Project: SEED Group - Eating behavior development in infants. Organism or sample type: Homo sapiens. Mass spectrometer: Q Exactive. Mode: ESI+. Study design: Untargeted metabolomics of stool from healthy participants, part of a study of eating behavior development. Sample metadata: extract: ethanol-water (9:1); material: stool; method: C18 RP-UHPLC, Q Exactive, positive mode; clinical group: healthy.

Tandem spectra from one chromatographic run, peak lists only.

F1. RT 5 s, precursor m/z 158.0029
strong, >40%: m/z 106.992; 125.003
medium, 10-40%: m/z 97.008
weak, <10%: m/z 55.935; 78.997; 128.951; 135.945; 146.961; 158.003

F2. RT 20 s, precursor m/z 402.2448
strong, >40%: m/z 289.161; 303.176
medium, 10-40%: m/z 86.096; 271.150; 285.165; 290.164
weak, <10%: m/z 172.082; 243.156; 272.134; 304.178

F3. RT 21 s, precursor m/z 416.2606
strong, >40%: m/z 303.176
medium, 10-40%: m/z 86.096; 285.165; 304.178
weak, <10%: m/z 132.102; 172.082; 257.171; 267.155; 275.181; 321.186

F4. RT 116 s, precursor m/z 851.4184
strong, >40%: m/z 301.143; 319.154
medium, 10-40%: m/z 343.154; 355.154; 373.165; 445.186; 527.310
weak, <10%: m/z 331.154; 361.165; 379.155

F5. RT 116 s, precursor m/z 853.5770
strong, >40%: m/z 301.142; 319.155; 320.156
medium, 10-40%: m/z 302.146; 321.159; 323.197; 343.154; 355.153; 445.186; 446.192

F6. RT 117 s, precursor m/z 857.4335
strong, >40%: m/z 289.149; 451.203
medium, 10-40%: m/z 176.066; 343.161; 361.171; 429.221
weak, <10%: m/z 301.149; 323.195; 331.161; 452.203

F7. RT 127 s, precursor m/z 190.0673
strong, >40%: m/z 139.051; 161.065; 190.067
medium, 10-40%: m/z 126.044; 138.032; 168.054
weak, <10%: m/z 146.041; 147.038; 152.059; 163.028

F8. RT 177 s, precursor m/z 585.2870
strong, >40%: m/z 585.288
weak, <10%: m/z 70.065; 89.060; 207.055; 215.139; 233.070; 277.095; 293.142; 485.302; 526.293

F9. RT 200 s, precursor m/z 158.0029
strong, >40%: m/z 97.008; 106.992; 125.002
weak, <10%: m/z 78.997

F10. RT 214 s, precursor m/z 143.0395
strong, >40%: m/z 79.018; 120.023
medium, 10-40%: m/z 84.960; 88.023; 97.008
weak, <10%: m/z 56.965; 70.013; 102.013; 102.970; 138.034

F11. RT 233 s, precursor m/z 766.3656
strong, >40%: m/z 180.102
medium, 10-40%: m/z 124.076; 303.170; 339.119
weak, <10%: m/z 81.034; 89.060; 181.105; 304.173; 340.122; 464.202

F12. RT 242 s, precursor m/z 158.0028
strong, >40%: m/z 97.008; 106.992; 125.002
weak, <10%: m/z 78.997

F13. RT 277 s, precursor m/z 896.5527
strong, >40%: m/z 353.247; 357.279; 389.269
medium, 10-40%: m/z 271.169; 317.226; 335.236; 371.258; 392.316; 407.279; 424.305

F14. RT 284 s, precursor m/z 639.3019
strong, >40%: m/z 301.154
medium, 10-40%: m/z 89.060; 431.181
weak, <10%: m/z 73.029; 87.044; 133.086; 177.112; 273.159; 302.157; 413.170

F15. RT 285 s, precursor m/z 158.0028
strong, >40%: m/z 106.992; 125.002
medium, 10-40%: m/z 97.008
weak, <10%: m/z 78.997; 86.096; 98.096; 102.091; 112.112

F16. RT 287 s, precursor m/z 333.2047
strong, >40%: m/z 151.075; 177.091; 191.107; 333.204
medium, 10-40%: m/z 81.070; 95.085; 149.060; 205.122
weak, <10%: m/z 132.081; 272.258

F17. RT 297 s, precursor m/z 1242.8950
strong, >40%: m/z 355.263; 373.274
medium, 10-40%: m/z 343.165; 426.321
weak, <10%: m/z 81.034; 319.241; 337.252; 356.267; 374.280; 391.284

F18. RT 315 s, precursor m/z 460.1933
strong, >40%: m/z 391.146
medium, 10-40%: m/z 165.091; 373.135; 414.162
weak, <10%: m/z 109.101; 151.075; 337.111; 392.149; 396.151; 409.157

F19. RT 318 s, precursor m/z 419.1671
strong, >40%: m/z 391.146
medium, 10-40%: m/z 171.138; 373.135; 409.157
weak, <10%: m/z 81.068; 109.099; 151.073; 191.107; 382.319; 392.149

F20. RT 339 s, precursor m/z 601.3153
strong, >40%: m/z 303.068; 357.148
medium, 10-40%: m/z 357.200; 601.321
weak, <10%: m/z 101.060; 126.022; 229.032; 243.047; 304.072; 358.151

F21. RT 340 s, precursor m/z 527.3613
strong, >40%: m/z 283.158; 301.168
medium, 10-40%: m/z 265.147; 527.364
weak, <10%: m/z 142.939; 165.091; 284.161; 302.171; 319.179; 509.352

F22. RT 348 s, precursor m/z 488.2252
strong, >40%: m/z 401.167; 419.177
medium, 10-40%: m/z 442.193
weak, <10%: m/z 85.026; 231.174; 365.143; 383.155; 420.181; 424.183; 437.188

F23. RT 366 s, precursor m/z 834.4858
strong, >40%: m/z 737.503
medium, 10-40%: m/z 233.070; 738.506
weak, <10%: m/z 89.060; 133.086; 163.028; 189.043; 207.054; 251.080; 277.095

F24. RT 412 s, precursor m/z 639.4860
strong, >40%: m/z 321.210; 339.221; 357.231
weak, <10%: m/z 95.088; 119.088; 257.226; 340.224; 459.271; 519.292; 579.314

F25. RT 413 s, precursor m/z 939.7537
strong, >40%: m/z 339.221; 357.232
medium, 10-40%: m/z 321.210; 639.488
weak, <10%: m/z 89.060; 340.224; 358.235; 375.242; 380.248; 640.492

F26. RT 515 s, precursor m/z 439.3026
strong, >40%: m/z 439.302
weak, <10%: m/z 60.916; 119.979; 151.113; 218.889; 227.200; 379.208

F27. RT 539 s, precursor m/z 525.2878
strong, >40%: m/z 525.288
medium, 10-40%: m/z 184.889; 252.877
weak, <10%: m/z 59.050; 91.930; 96.057; 150.114; 185.888; 227.201; 320.863
